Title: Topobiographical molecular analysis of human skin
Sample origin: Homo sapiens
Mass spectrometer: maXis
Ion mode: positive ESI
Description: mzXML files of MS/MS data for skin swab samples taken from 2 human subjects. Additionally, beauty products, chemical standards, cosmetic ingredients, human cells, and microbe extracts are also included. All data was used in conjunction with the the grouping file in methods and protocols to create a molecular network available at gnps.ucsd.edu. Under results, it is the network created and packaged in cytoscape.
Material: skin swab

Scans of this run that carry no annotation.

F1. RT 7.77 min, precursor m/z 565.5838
265.2523(100), 283.2623(58), 266.2579(31), 247.2407(21), 547.5080(17), 529.4974(14),
284.2681(11), 530.5023(10), 109.1023(8), 163.1427(8), 135.1177(7), 125.0947(7),
248.2491(7), 149.1316(7), 185.1522(7), 199.1706(7), 548.5121(6), 309.2749(6),
181.1624(6), 227.2018(6), 143.1091(5), 213.1832(5)

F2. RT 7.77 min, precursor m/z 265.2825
247.2424(100), 135.1158(73), 123.1170(45), 111.0778(42), 149.1344(37), 163.1482(36),
191.1781(36), 248.2411(36), 223.0881(34), 98.9836(33), 119.0888(33), 167.1033(33),
261.1629(33), 107.0874(31), 109.1029(31), 111.1162(31), 137.1292(31), 140.1581(31),
155.1448(31), 191.0994(31), 121.0956(30), 151.1483(30)

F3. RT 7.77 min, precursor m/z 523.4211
521.2157(100), 521.4776(98), 309.2753(84), 310.2868(78), 520.4761(73), 314.2809(65),
521.3796(60), 273.2562(58), 521.4269(58), 158.1209(55), 246.9411(51), 349.7536(47),
161.0471(45), 97.0956(44), 193.1250(44), 242.1528(44), 485.3488(44), 459.1241(40),
133.0830(38), 225.1807(38), 246.1387(38), 290.2758(38)

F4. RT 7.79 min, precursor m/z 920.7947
789.9857(100), 677.9795(51), 565.9616(46), 321.9305(36), 545.9570(27), 657.9680(20),
330.9677(18), 247.9313(16), 433.9439(15), 256.9647(15), 250.9115(15), 454.9322(14),
319.9310(13), 269.9172(12), 175.9882(12), 434.9300(11), 340.9265(11), 543.9628(11),
341.9370(11), 432.9158(10), 413.9375(10), 678.9677(10)

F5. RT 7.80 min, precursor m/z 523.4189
521.3463(100), 521.2141(64), 309.2825(60), 520.4777(57), 283.1773(39), 480.4144(38),
310.2808(36), 479.3977(35), 367.3040(31), 105.0345(29), 280.1055(27), 161.0799(26),
269.1338(26), 229.1917(25), 286.2855(25), 365.1541(25), 150.0996(24), 177.9825(24),
253.1157(24), 334.1794(24), 364.2807(24), 246.1418(23)

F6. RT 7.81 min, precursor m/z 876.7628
859.6289(100), 860.6339(93), 133.0889(76), 265.1654(68), 523.3674(44), 171.1421(38),
205.1436(38), 337.0898(35), 445.3820(35), 221.1391(34), 464.3492(34), 734.9294(34),
183.1012(32), 235.1221(32), 384.1334(32), 405.1809(32), 874.6433(32), 304.2234(31),
315.1857(31), 472.3656(31), 562.3461(31), 742.5222(31)

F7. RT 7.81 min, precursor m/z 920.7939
789.9843(100), 677.9750(86), 565.9615(57), 433.9383(45), 321.9300(44), 453.9484(33),
657.9789(33), 229.9226(30), 319.9290(28), 341.9335(25), 545.9572(24), 474.9467(23),
678.9824(23), 543.9564(22), 566.9559(21), 248.9114(20), 413.9321(20), 655.9772(20),
431.9471(20), 299.9296(18), 563.9633(18), 903.6672(18)

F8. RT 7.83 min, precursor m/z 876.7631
859.6314(100), 860.6268(54), 133.0867(37), 561.3326(32), 161.0899(28), 538.3855(28),
141.0870(27), 142.9447(27), 211.1011(27), 221.1440(26), 310.1335(25), 313.3108(25),
344.2753(25), 383.3659(25), 413.7343(25), 515.3123(25), 722.9153(25), 175.0923(24),
338.1199(24), 347.1923(24), 874.5147(24), 179.1408(23)

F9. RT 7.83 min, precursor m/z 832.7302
815.6010(100), 816.6073(60), 133.0842(44), 817.6078(29), 239.1545(27), 221.1483(27),
337.1166(27), 397.2435(26), 185.1326(23), 309.2272(21), 357.3411(21), 325.2186(21),
317.0203(20), 463.3598(20), 562.3600(20), 116.1133(19), 627.4866(19), 154.1013(18),
175.1333(18), 265.1702(18), 373.2570(18), 441.2625(18)

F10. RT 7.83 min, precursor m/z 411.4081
283.1015(100), 175.1423(84), 204.1906(84), 353.1640(84), 301.1480(81), 322.2065(75),
328.2304(75), 352.2902(75), 107.0873(72), 155.0060(72), 249.0356(72), 287.2718(72),
116.9676(69), 167.0132(69), 371.2353(69), 140.1157(66), 177.1716(66), 325.1397(66),
370.1978(66), 129.0508(62), 174.9897(62), 197.1299(62)

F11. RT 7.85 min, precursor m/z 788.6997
771.5831(100), 772.5651(61), 177.1089(52), 269.2861(41), 313.3050(37), 338.1128(36),
134.0863(35), 235.1710(35), 133.0857(33), 381.2968(30), 398.3779(27), 772.5749(27),
773.5814(26), 123.1125(25), 365.1334(25), 219.1263(24), 743.7582(24), 124.9993(23),
153.0887(23), 153.1329(23), 524.4612(23), 691.5338(23)

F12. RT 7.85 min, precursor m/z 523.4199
521.2191(100), 521.3658(69), 223.1178(37), 284.2604(35), 261.9411(33), 484.3637(33),
143.0970(31), 380.3046(31), 502.3865(31), 177.1082(29), 296.2001(29), 283.1686(28),
313.2719(28), 213.1399(27), 365.1313(27), 509.3763(27), 131.1099(25), 167.9809(25),
182.0829(25), 252.2276(25), 265.2499(25), 310.2842(25)

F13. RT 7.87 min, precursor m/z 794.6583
485.2548(100), 792.6254(68), 791.6212(53), 790.6140(43), 199.1311(33), 256.1999(32),
133.1027(30), 313.3249(29), 142.9404(27), 245.1727(26), 267.1608(26), 365.1278(26),
184.0738(25), 311.3009(25), 343.2914(25), 422.9581(25), 212.9485(24), 401.2246(24),
463.2655(24), 587.4886(24), 790.6907(24), 295.2257(23)

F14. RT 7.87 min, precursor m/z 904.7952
231.1964(100), 173.1532(75), 347.2779(61), 234.1812(53), 97.0623(47), 322.3139(47),
309.2275(45), 383.3079(45), 449.2975(45), 219.1205(43), 481.3667(43), 521.4196(43),
902.1178(43), 115.1128(41), 453.1706(41), 633.3882(41), 635.3262(41), 887.6634(41),
901.6824(41), 154.0497(39), 359.1870(39), 366.1465(39)

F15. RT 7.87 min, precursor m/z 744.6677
727.5595(100), 728.5590(52), 729.5689(26), 133.0868(23), 265.1625(21), 221.1342(20),
177.1115(18), 313.3147(17), 647.4609(17), 337.1048(14), 338.0947(12), 331.2455(11),
353.2166(11), 130.0489(10), 649.4683(10), 250.2013(9), 309.2713(9), 366.1428(9),
514.3157(9), 713.7236(9), 88.0440(9), 314.3193(9)

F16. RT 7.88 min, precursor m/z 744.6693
727.5569(100), 728.5563(44), 133.0864(27), 221.1405(18), 177.1112(17), 313.3109(16),
504.3067(12), 337.1042(10), 729.5653(10), 265.1668(9), 639.5065(8), 309.1978(8),
397.2388(7), 503.3054(7), 269.2776(7), 314.3158(7), 415.2557(6), 117.0876(6),
353.2202(6), 741.4774(5), 141.1675(5), 205.1419(5)

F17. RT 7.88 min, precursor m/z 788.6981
771.5918(100), 773.5867(56), 365.1352(50), 561.3379(42), 131.0667(39), 201.1282(39),
133.0868(37), 205.1124(35), 337.1015(35), 140.0899(33), 234.1751(33), 309.1923(33),
309.2781(33), 89.0525(32), 161.1355(32), 272.1727(32), 383.3107(32), 476.3500(32),
692.5078(32), 776.7547(32), 401.3441(31), 450.2589(31)

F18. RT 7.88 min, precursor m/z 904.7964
289.2341(100), 173.1526(91), 231.1923(87), 347.2799(73), 902.1309(73), 887.6718(67),
175.1318(64), 121.1066(58), 294.2085(56), 99.0806(53), 337.1077(53), 461.3124(53),
343.1440(51), 463.3712(51), 105.0764(49), 316.0266(49), 367.2888(49), 117.0912(47),
533.4058(47), 115.1064(44), 509.3631(44), 867.6619(44)

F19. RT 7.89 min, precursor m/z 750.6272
747.5938(100), 746.5897(63), 748.5992(32), 265.1885(31), 173.1562(30), 729.5745(30),
109.0967(28), 297.2688(28), 214.1543(27), 251.1835(27), 295.2496(27), 337.1218(27),
482.4011(27), 533.3369(27), 543.5007(27), 712.5873(27), 748.7309(27), 115.1128(26),
117.0924(26), 426.0470(26), 661.4445(26), 713.4792(26)

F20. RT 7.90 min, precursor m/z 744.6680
727.5586(100), 728.5655(86), 177.1092(57), 133.0890(41), 729.5517(37), 313.3112(29),
357.3345(29), 337.1022(27), 117.0967(26), 222.1388(25), 353.2144(24), 402.3588(22),
503.3010(19), 265.1605(19), 489.4136(19), 109.1029(17), 397.2432(17), 134.0909(16),
358.3358(16), 677.4383(16), 123.0817(16), 315.9558(16)

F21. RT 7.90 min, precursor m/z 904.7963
173.1525(100), 231.1952(98), 901.6510(61), 281.9554(53), 107.0853(51), 289.2428(49),
129.0667(47), 233.1720(47), 309.2240(47), 637.4979(47), 889.4968(47), 289.1488(45),
467.2760(45), 266.1445(43), 403.2662(43), 209.1903(41), 365.1342(41), 463.2703(41),
174.1559(39), 308.2527(39), 435.2439(39), 903.0567(39)

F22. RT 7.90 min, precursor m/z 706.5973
365.1350(100), 366.1362(24), 702.5554(20), 703.5679(11), 213.1632(8), 337.0981(8),
367.1418(6), 685.5333(6), 225.0584(5), 319.1695(5), 686.5319(5), 267.1835(5),
197.1160(5), 287.1474(5), 259.1265(5), 358.3584(5), 447.3103(5), 226.2681(4),
249.1770(4), 313.3142(4), 532.0747(4), 702.4697(4)

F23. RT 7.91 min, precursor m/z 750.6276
365.1286(100), 337.1046(86), 175.1398(63), 746.5811(60), 269.7213(58), 438.3023(58),
133.0889(56), 177.1453(56), 213.1690(56), 299.2432(56), 413.8964(56), 158.1034(53),
295.1949(53), 481.2618(53), 95.0512(51), 398.2391(51), 729.5654(51), 269.2545(49),
341.2093(49), 409.2979(49), 221.0111(47), 411.3761(47)

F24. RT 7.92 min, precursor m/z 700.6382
683.5285(100), 684.5311(45), 313.3102(21), 357.3338(21), 685.5358(15), 177.1115(15),
133.0858(14), 221.1386(14), 459.2775(14), 639.5041(8), 460.2894(7), 117.0931(6),
163.0772(6), 265.1672(6), 269.2856(5), 337.1032(5), 358.3401(5), 397.2418(5),
353.2128(5), 415.2535(5), 401.3537(4), 595.4739(4)

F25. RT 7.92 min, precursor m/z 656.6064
639.5032(100), 640.5045(52), 177.1120(20), 313.3112(18), 221.1405(17), 265.1647(15),
641.5070(13), 415.2535(13), 357.3384(11), 133.0860(10), 309.1905(9), 397.2437(6),
358.3355(6), 353.2182(6), 314.3158(6), 225.2541(5), 337.1067(5), 131.0682(5),
283.1785(5), 596.4886(5), 340.1109(4), 117.0918(4)

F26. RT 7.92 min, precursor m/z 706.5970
365.1375(100), 366.1370(22), 703.5692(19), 377.3245(10), 702.5605(9), 704.5726(8),
177.1240(7), 365.0627(7), 343.7221(6), 158.1508(6), 184.0844(6), 203.1039(6),
249.1800(6), 447.3184(6), 495.2809(6), 227.1870(5), 263.1620(5), 275.0832(5),
319.9192(5), 177.1557(5), 337.1115(5), 370.7642(5)

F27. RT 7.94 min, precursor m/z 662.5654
659.5376(100), 327.2253(65), 658.5331(59), 315.3161(55), 107.0872(51), 337.1046(51),
579.4683(47), 345.2252(45), 232.1255(39), 314.3155(38), 309.2082(34), 366.2374(34),
310.2734(31), 527.4352(31), 644.2018(31), 328.7600(29), 382.3076(29), 579.5004(29),
241.1820(27), 307.2304(27), 371.0820(27), 529.1566(27)

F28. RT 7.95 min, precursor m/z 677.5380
365.1353(100), 337.1049(64), 366.1391(34), 338.1097(14), 339.1187(9), 630.4384(9),
367.1488(8), 279.1808(6), 282.1822(6), 283.2600(6), 187.1155(6), 369.3069(6),
274.2099(6), 284.3305(6), 416.2414(6), 141.1129(5), 209.9672(5), 215.1386(5),
240.2596(5), 262.1887(5), 386.2381(5), 674.4786(5)

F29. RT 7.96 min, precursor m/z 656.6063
639.5051(100), 640.5104(41), 313.3079(31), 357.3364(16), 347.2272(14), 265.1659(13),
133.0852(12), 117.0880(10), 221.1367(10), 337.1049(10), 641.5087(10), 314.3177(9),
365.2384(9), 551.4685(9), 371.2299(9), 398.2665(8), 397.2448(8), 338.1118(7),
351.2758(7), 419.3676(7), 415.2505(7), 643.5106(7)

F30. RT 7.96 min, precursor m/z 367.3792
365.1366(100), 145.1017(10), 243.1016(7), 159.1170(6), 107.0852(6), 105.0699(5),
157.1018(4), 173.1307(4), 95.0847(4), 129.0725(4), 287.2696(4), 231.2055(4),
133.1002(4), 273.2576(4), 285.2533(4), 301.2978(3), 134.1069(3), 274.2668(3),
326.3023(3), 271.2419(3), 167.1867(2), 121.0997(2)

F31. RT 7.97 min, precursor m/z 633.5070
337.1006(100), 631.4109(80), 302.6992(72), 183.2114(62), 254.2239(62), 271.2710(62),
617.6042(62), 141.0917(59), 189.1308(59), 366.1471(56), 161.1353(54), 283.1617(54),
283.2487(54), 291.2044(54), 437.3408(54), 457.3063(54), 631.3771(54), 145.0155(51),
285.2197(51), 630.4565(51), 630.5416(51), 105.0681(49)

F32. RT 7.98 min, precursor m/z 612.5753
595.4783(100), 596.4789(35), 371.2262(25), 133.0855(21), 313.3089(16), 177.1114(13),
357.3324(12), 597.4879(11), 265.1619(9), 221.1357(8), 372.2310(5), 314.3132(4),
135.1010(4), 225.2589(4), 358.3347(4), 131.0734(3), 239.1422(3), 309.1929(3),
309.2764(3), 283.1722(3), 117.0895(3), 269.2811(3)

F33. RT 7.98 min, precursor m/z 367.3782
365.1364(100), 145.1010(12), 159.1165(5), 133.1013(5), 109.0999(5), 255.2083(5),
147.1133(5), 205.1962(4), 129.0733(4), 117.0715(4), 261.2574(4), 105.0682(3),
108.0916(3), 139.1101(3), 107.0852(3), 215.1768(3), 243.1003(3), 267.1637(3),
173.1278(3), 290.0418(3), 121.1021(3), 174.1310(3)

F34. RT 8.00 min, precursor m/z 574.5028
337.1052(100), 571.4789(31), 572.3982(26), 365.1339(24), 554.4667(24), 338.1023(21),
572.9810(21), 285.2030(18), 131.0848(17), 528.9830(17), 450.4318(16), 571.1500(16),
136.0954(15), 261.1080(15), 269.2053(15), 283.1764(15), 342.8674(15), 417.3213(15),
427.2005(15), 515.8268(15), 539.5394(15), 571.4426(15)

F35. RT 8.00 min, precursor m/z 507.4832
427.3355(100), 283.1763(80), 428.3445(76), 177.1119(70), 313.3069(56), 429.3416(36),
269.2846(35), 133.0877(33), 225.2552(23), 221.1360(21), 314.3248(21), 178.1111(20),
505.3542(20), 265.1611(19), 357.3351(18), 419.3744(18), 337.1012(17), 401.3755(17),
473.3555(17), 155.1818(16), 358.3415(16), 239.1416(15)

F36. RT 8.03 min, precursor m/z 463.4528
133.0859(100), 239.1461(97), 313.3083(51), 177.1126(49), 155.1799(44), 141.1620(31),
225.2550(30), 226.2589(29), 357.3282(25), 449.3882(25), 134.0918(25), 240.1658(25),
239.2437(21), 195.1271(19), 123.0419(18), 167.1032(18), 285.2164(18), 375.3380(18),
125.1327(17), 239.1976(17), 417.3335(17), 135.0991(16)

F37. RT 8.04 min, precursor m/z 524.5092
507.4258(100), 177.1073(23), 508.4304(20), 133.0865(15), 522.5952(15), 283.1743(13),
509.4268(10), 284.1760(10), 357.3324(7), 107.9677(7), 271.1467(7), 295.2309(6),
313.3104(6), 337.1006(6), 155.0630(6), 175.1002(6), 178.1124(6), 300.2860(6),
522.2172(6), 268.2647(6), 520.9923(6), 253.1377(5)

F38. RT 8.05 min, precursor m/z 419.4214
195.1233(100), 133.0866(36), 151.0968(19), 177.1110(14), 313.3063(13), 337.1099(13),
134.0906(12), 375.3530(11), 196.1262(10), 155.1770(9), 331.3176(6), 405.3237(6),
197.1299(6), 357.3464(6), 111.1173(6), 125.1305(6), 135.0896(6), 178.1162(6),
270.1621(5), 89.0600(5), 142.1684(5), 183.2169(5)

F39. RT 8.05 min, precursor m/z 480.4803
463.3988(100), 464.4006(33), 239.1475(26), 313.3102(15), 465.4051(15), 133.0863(11),
177.1084(10), 127.1469(5), 141.1105(5), 314.3062(4), 153.1599(4), 435.3672(4),
357.3366(4), 221.1360(4), 121.0605(3), 169.1979(3), 178.1124(3), 195.1250(3),
415.3496(3), 97.1014(3), 142.1162(3), 152.0988(3)

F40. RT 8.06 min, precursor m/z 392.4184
375.3464(100), 151.0960(97), 376.3509(32), 133.0869(19), 225.2550(9), 152.0988(8),
377.3522(8), 313.3110(6), 134.0872(5), 97.1002(4), 125.1305(3), 141.1623(3),
169.1917(3), 107.0667(3), 127.1478(3), 269.2794(3), 314.3127(3), 123.1257(2),
139.1445(2), 155.1791(2), 270.2896(2), 369.2879(2)

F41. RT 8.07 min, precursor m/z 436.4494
419.3748(100), 195.1226(27), 420.3794(22), 133.0868(10), 313.3046(8), 177.1125(7),
196.1224(5), 188.1506(4), 134.0909(4), 225.2596(4), 217.1939(4), 233.1568(4),
421.3920(4), 95.0861(4), 147.1207(3), 171.1161(3), 151.0952(3), 175.0898(3),
239.1493(3), 406.2504(3), 304.1472(3), 375.3543(3)

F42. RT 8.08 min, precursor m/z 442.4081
165.1326(100), 186.8873(96), 211.1446(96), 239.2254(92), 410.3323(92), 428.9657(92),
300.7136(88), 181.1076(85), 402.2248(85), 105.0682(81), 247.1223(81), 399.0807(81),
409.3281(81), 439.3199(81), 440.1691(81), 233.0829(77), 273.9764(77), 425.3863(77),
117.0666(73), 133.1073(73), 315.1752(73), 327.9425(73)

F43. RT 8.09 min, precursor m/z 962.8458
231.1912(100), 347.2774(94), 945.7205(75), 173.1521(72), 117.0919(69), 232.1981(69),
465.6871(69), 195.0252(67), 947.7217(64), 175.1372(61), 265.1075(61), 309.2799(61),
623.4146(61), 103.0542(58), 115.0723(58), 268.1203(58), 291.2114(58), 217.0914(56),
323.2033(56), 461.3336(56), 405.3212(53), 658.4563(53)

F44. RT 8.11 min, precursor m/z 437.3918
195.1166(100), 173.1301(67), 419.3606(66), 419.3456(52), 391.3414(51), 239.1535(48),
376.2866(48), 136.1201(43), 159.1196(43), 261.1662(43), 420.3614(43), 109.0655(41),
163.1127(41), 169.1116(41), 185.1297(41), 198.1419(41), 170.1033(39), 181.1585(39),
197.0993(39), 402.3724(39), 113.0973(38), 184.1244(38)

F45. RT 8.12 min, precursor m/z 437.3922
223.1118(100), 127.1156(68), 206.2387(66), 311.0798(66), 149.0976(63), 207.1735(63),
237.1602(63), 209.0925(61), 223.1415(61), 337.1081(61), 133.0453(58), 146.1095(58),
170.0773(58), 187.1537(58), 303.9842(58), 351.1866(58), 356.1748(58), 422.3630(58),
133.0878(55), 157.0950(55), 190.1276(55), 208.0932(55)

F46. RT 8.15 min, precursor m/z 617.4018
497.3866(100), 195.0641(94), 133.0844(82), 246.1981(76), 112.0909(74), 236.1539(74),
215.1331(71), 409.2658(68), 119.0824(65), 287.0632(65), 366.1417(65), 473.3690(65),
533.3736(65), 109.0967(62), 186.1324(62), 233.1660(62), 310.2818(62), 572.9435(62),
142.9404(59), 151.0414(59), 239.0882(59), 305.1711(59)

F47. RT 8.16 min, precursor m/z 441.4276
287.2350(100), 149.1009(89), 173.1300(70), 130.0489(57), 235.1697(51), 135.0759(47),
297.2585(47), 298.7138(47), 152.9805(45), 257.1938(45), 340.2917(45), 421.3689(45),
115.0574(43), 119.0845(43), 121.0584(43), 203.1806(43), 245.2225(43), 205.1950(40),
242.2209(40), 439.3395(40), 111.1100(38), 121.1003(38)

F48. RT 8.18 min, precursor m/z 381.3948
145.0992(100), 227.1781(93), 129.0698(84), 213.1631(77), 255.2109(61), 379.3280(61),
105.0682(59), 117.0708(59), 315.3082(57), 141.0729(55), 161.0900(55), 259.2481(55),
128.0589(52), 135.1206(52), 146.1023(52), 225.1031(52), 269.2348(52), 347.1813(52),
103.0501(50), 269.1076(50), 315.1857(50), 379.1886(50)

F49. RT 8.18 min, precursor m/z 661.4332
541.4066(100), 467.3775(44), 229.1441(37), 309.2821(35), 542.4180(35), 625.4465(33),
163.0314(32), 239.0894(32), 291.2114(32), 310.3157(31), 313.2792(31), 245.1508(30),
581.4136(30), 111.0785(29), 261.9121(29), 339.0201(29), 609.4424(29), 151.0344(27),
507.3947(27), 121.0978(26), 180.1483(26), 205.0611(26)

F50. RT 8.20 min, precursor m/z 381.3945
145.1006(100), 133.1012(67), 159.1155(46), 146.1038(43), 173.1378(39), 121.1007(38),
123.1147(37), 147.1131(32), 174.1376(32), 131.0834(30), 261.2573(30), 331.3538(27),
161.1304(24), 185.1325(24), 232.0862(24), 363.3127(24), 121.0649(23), 140.9879(23),
301.2896(22), 107.0935(21), 152.1503(21), 229.1934(21)

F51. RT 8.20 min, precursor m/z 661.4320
541.4062(100), 542.4087(71), 142.9389(32), 239.0884(31), 309.2812(26), 659.4875(26),
658.6223(24), 244.1680(22), 658.5870(22), 361.2745(22), 331.1777(20), 221.0819(19),
582.4878(19), 188.0469(18), 543.4153(18), 117.0902(17), 229.1423(17), 269.2445(17),
283.1007(17), 317.9237(17), 642.9662(17), 101.0595(17)

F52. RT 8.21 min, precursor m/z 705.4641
365.1338(100), 585.4384(27), 366.1389(23), 586.4375(13), 269.2413(13), 703.5092(7),
150.1360(7), 243.2213(7), 353.1502(7), 262.2564(6), 401.3477(6), 685.5767(6),
240.0748(6), 361.2623(6), 367.1540(6), 541.3839(6), 648.6355(6), 698.4489(6),
199.0917(6), 283.7175(6), 309.2867(6), 310.2666(6)

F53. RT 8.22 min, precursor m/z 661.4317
541.4066(100), 542.4056(58), 582.4932(52), 405.2971(30), 337.0963(29), 581.4625(27),
323.1388(23), 309.2776(22), 239.0792(21), 658.5936(21), 284.1129(20), 659.4811(20),
659.4905(19), 142.9424(19), 347.2740(16), 186.9715(15), 257.1395(15), 425.3143(15),
659.6071(15), 210.1172(14), 229.1540(14), 335.1833(14)

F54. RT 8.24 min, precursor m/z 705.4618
365.1335(100), 585.4368(97), 586.4415(36), 239.0823(21), 195.0606(16), 625.4666(16),
366.1379(16), 703.6140(13), 400.2295(12), 603.4574(12), 604.4501(11), 605.4406(11),
371.1054(10), 144.9438(9), 146.1480(9), 133.0958(9), 288.1624(9), 377.1819(9),
377.3287(9), 243.1206(8), 338.1823(8), 587.4450(8)

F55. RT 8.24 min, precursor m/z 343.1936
163.0746(100), 105.0331(56), 341.2272(16), 131.0894(13), 185.0084(11), 327.1976(11),
223.1297(9), 299.1813(9), 273.1083(9), 309.2135(9), 341.3122(9), 111.1142(8),
164.0818(8), 301.1414(8)

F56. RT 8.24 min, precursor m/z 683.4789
603.4430(100), 604.4462(33), 366.1418(21), 365.1419(16), 268.0943(15), 598.4908(11),
605.4509(9), 559.4298(9), 605.4982(8), 309.2798(7), 483.3774(6), 183.1416(6),
583.4809(6), 272.2055(6), 367.1406(6), 580.3824(5), 680.5529(5), 118.0972(5),
219.2206(5), 298.7447(5), 337.1015(5), 269.1893(5)

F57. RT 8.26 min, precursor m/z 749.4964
629.4562(100), 630.4623(61), 309.2787(48), 265.0967(41), 648.4722(41), 117.0902(40),
115.1128(39), 647.4600(39), 585.4270(38), 365.1370(36), 414.8272(36), 649.4791(36),
173.1507(35), 269.2491(33), 749.4880(32), 746.6434(30), 183.1496(29), 695.6877(28),
361.2737(27), 502.3730(26), 214.1512(25), 233.1780(25)

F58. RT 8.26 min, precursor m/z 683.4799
603.4431(100), 604.4503(32), 366.1399(30), 365.1344(18), 605.4542(18), 337.1036(18),
338.1089(17), 602.5123(11), 119.0845(9), 367.1399(9), 681.5637(9), 330.2364(8),
251.2338(7), 670.3770(7), 675.0441(7), 167.8546(7), 183.1039(7), 192.0791(7),
200.0130(7), 99.0429(6), 137.0565(6), 487.5633(6)

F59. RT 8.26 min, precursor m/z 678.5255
365.1346(100), 337.1063(45), 366.1407(35), 598.4877(19), 603.4398(15), 599.4893(15),
283.2591(10), 338.1069(8), 339.1006(7), 581.4623(6), 365.2148(6), 582.4841(6),
284.2637(5), 367.1397(5), 676.6108(5), 119.0823(5), 159.1064(5), 247.2410(4),
193.9825(4), 584.4608(4), 645.4341(4), 177.1147(4)

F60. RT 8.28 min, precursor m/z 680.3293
365.1344(100), 337.1057(76), 366.1408(19), 338.1110(10), 603.4450(6), 367.1395(5),
365.0731(5), 327.1996(5), 599.4888(5), 678.5953(4), 358.2416(4), 193.1304(4),
336.8416(4), 372.9806(4), 427.1843(4), 531.3639(4), 335.1432(4), 338.7931(4),
480.3417(4), 195.1195(3), 320.9444(3), 329.1822(3)
